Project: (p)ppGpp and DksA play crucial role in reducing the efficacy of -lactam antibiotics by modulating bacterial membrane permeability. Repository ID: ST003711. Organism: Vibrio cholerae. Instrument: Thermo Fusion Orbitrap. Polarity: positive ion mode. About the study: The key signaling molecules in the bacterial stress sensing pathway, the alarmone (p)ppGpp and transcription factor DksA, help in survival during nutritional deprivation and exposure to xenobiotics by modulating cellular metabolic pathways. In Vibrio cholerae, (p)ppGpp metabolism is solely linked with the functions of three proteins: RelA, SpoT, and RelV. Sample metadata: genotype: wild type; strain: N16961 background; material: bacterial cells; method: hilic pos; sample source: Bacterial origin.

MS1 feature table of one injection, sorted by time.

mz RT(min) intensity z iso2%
285.1193 6.21 2.5e4 - -
184.1444 6.21 2.4e4 - -
137.0588 6.21 2.4e4 - -
418.9308 6.21 2.2e4 - -
382.1722 6.21 2.1e4 - -
347.0251 6.21 1.8e4 - -
425.9803 6.21 1.8e4 - -
195.0029 6.21 1.7e4 - -
248.0911 6.21 1.6e4 - -
132.0656 6.21 1.3e4 - -
115.0503 6.21 1.2e4 - -
361.0656 6.21 9.7e3 - -
340.0195 6.24 7.9e4 - -
484.1167 6.24 6.8e4 - -
640.0453 6.24 5.4e4 - -
306.9382 6.24 4.3e4 - -
521.8166 6.24 4.3e4 2 -
76.0395 6.24 4.1e4 - -
186.0761 6.24 3.9e4 - -
164.0567 6.24 3.7e4 - -
336.1402 6.24 3.5e4 - -
268.9823 6.24 3.4e4 - -
97.0285 6.24 3.4e4 - -
345.0708 6.24 3.2e4 - -
349.0546 6.24 3.0e4 - -
288.2030 6.24 2.7e4 - -
213.0159 6.24 2.5e4 - -
231.0264 6.24 2.5e4 - -
250.9309 6.24 2.1e4 - -
384.9811 6.24 1.8e4 - -
522.0725 6.24 1.8e4 - -
290.9644 6.24 1.7e4 - -
166.0533 6.27 8.5e4 - -
302.0636 6.27 8.0e4 - -
284.0530 6.27 6.4e4 - -
150.1125 6.27 6.2e4 - -
271.0691 6.27 5.2e4 - -
227.1139 6.27 4.5e4 - -
308.0643 6.27 3.4e4 - -
360.0692 6.27 2.3e4 - -
248.0530 6.27 1.4e4 - -
346.0203 6.27 1.3e4 - -
125.0710 6.27 1.1e4 - -
690.5069 6.27 1.0e4 - -
367.2381 6.27 9.5e3 - -
185.0323 6.30 8.8e4 - -
203.1138 6.30 5.8e4 - -
87.0442 6.30 5.0e4 - -
322.1246 6.30 3.0e4 - -
508.9625 6.30 2.9e4 - -
408.0902 6.30 2.8e4 - -
86.0602 6.30 2.6e4 - -
374.9047 6.30 2.2e4 - -
363.0813 6.30 2.2e4 - -
101.0711 6.30 2.1e4 - -
471.0067 6.30 1.9e4 - -
358.9308 6.30 1.5e4 - -
506.9470 6.30 1.4e4 - -
610.1846 6.30 1.1e4 - -
195.1229 6.30 1.0e4 - -
305.0010 6.30 8.5e3 - -
102.1278 6.30 7.8e3 - -
127.0867 6.30 7.5e3 - -
158.1652 6.30 7.4e3 - -
320.9749 6.33 8.7e4 - -
559.0227 6.33 8.7e4 - -
106.0500 6.33 7.4e4 - -
596.9786 6.33 6.2e4 - -
521.0669 6.33 5.3e4 - -
190.1205 6.33 4.8e4 - -
148.0428 6.33 4.4e4 - -
624.0950 6.33 3.5e4 - -
399.9710 6.33 3.0e4 - -
273.0370 6.33 2.6e4 - -
248.0319 6.33 2.5e4 - -
581.0047 6.33 2.5e4 - -
439.9772 6.33 2.3e4 - -
622.0448 6.33 2.3e4 - -
543.0489 6.33 2.2e4 - -
145.0496 6.33 2.1e4 - -
634.9346 6.33 2.0e4 - -
150.0065 6.33 2.0e4 - -
109.0285 6.33 1.8e4 - -
521.9593 6.33 1.4e4 - -
442.9654 6.33 1.0e4 - -
660.0009 6.33 1.0e4 - -
259.0214 6.33 8.1e3 - -
170.1288 6.33 7.7e3 - -
129.1023 6.36 7.9e4 - -
556.3216 6.36 7.2e4 2 -
472.8816 6.36 5.8e4 - -
171.1128 6.36 5.4e4 - -
227.0793 6.36 5.1e4 - -
223.0826 6.36 4.9e4 - -
517.0123 6.36 4.7e4 - -
268.0850 6.36 3.8e4 - -
130.0863 6.36 3.3e4 - -
456.9076 6.36 3.3e4 - -
152.0567 6.36 3.1e4 - -
87.0554 6.36 3.0e4 - -
